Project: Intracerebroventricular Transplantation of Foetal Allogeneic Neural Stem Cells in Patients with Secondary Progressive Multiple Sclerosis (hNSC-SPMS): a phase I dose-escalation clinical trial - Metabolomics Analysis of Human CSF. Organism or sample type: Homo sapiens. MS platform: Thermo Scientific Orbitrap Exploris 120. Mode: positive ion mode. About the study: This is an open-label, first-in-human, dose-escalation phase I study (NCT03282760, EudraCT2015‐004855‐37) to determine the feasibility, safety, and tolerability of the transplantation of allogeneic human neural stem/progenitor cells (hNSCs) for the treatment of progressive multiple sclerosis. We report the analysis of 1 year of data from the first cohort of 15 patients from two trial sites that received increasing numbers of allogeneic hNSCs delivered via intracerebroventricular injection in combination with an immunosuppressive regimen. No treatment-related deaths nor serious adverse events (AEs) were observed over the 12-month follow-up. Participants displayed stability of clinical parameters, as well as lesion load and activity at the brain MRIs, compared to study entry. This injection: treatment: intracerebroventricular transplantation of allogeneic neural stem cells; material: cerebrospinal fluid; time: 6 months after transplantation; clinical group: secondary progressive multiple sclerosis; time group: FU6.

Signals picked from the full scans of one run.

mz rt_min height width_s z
890.2479 1.81 3.1e5 1 3
954.2651 1.81 3.0e5 1 -
891.2460 1.81 2.5e5 1 -
835.6065 1.81 2.1e5 1 -
743.2632 1.81 1.6e5 1 -
956.6204 1.81 1.6e5 2 -
743.0959 1.81 1.2e5 2 -
786.6299 1.82 2.7e5 1 1
955.5499 1.82 2.1e5 2 -
836.9821 1.82 1.9e5 1 -
893.7121 1.82 1.0e5 1 -
99.0138 1.82 6.5e5 2 -
194.1176 1.82 2.0e5 2 -
892.7125 1.82 2.0e5 2 3
164.1434 1.82 1.1e5 1 -
287.1003 1.83 6.2e5 1 -
132.0445 1.83 2.9e5 1 -
114.0915 1.83 4.7e5 1 -
459.2568 1.83 2.6e5 2 -
829.9482 1.83 1.5e5 2 -
362.2253 1.83 1.0e5 9 -
267.0427 1.84 2.9e5 1 -
189.1486 1.84 1.8e5 1 -
185.1284 1.84 1.7e5 1 -
253.1409 1.84 1.2e5 3 -
737.9546 1.84 1.1e5 2 -
101.5090 1.84 7.8e4 3 -
303.8838 1.84 7.6e4 5 -
130.0500 1.84 6.7e4 11 -
163.0390 1.84 4.9e5 1 -
211.1304 1.84 3.4e5 1 -
215.1253 1.84 3.2e5 1 -
84.0445 1.84 3.1e5 11 -
171.1379 1.84 2.7e5 2 -
216.0607 1.84 2.6e5 1 -
239.1754 1.84 1.2e5 2 -
124.0394 1.84 1.2e5 8 -
114.0552 1.84 9.8e4 11 -
894.6458 1.84 7.7e4 2 -
170.1176 1.84 2.1e5 1 -
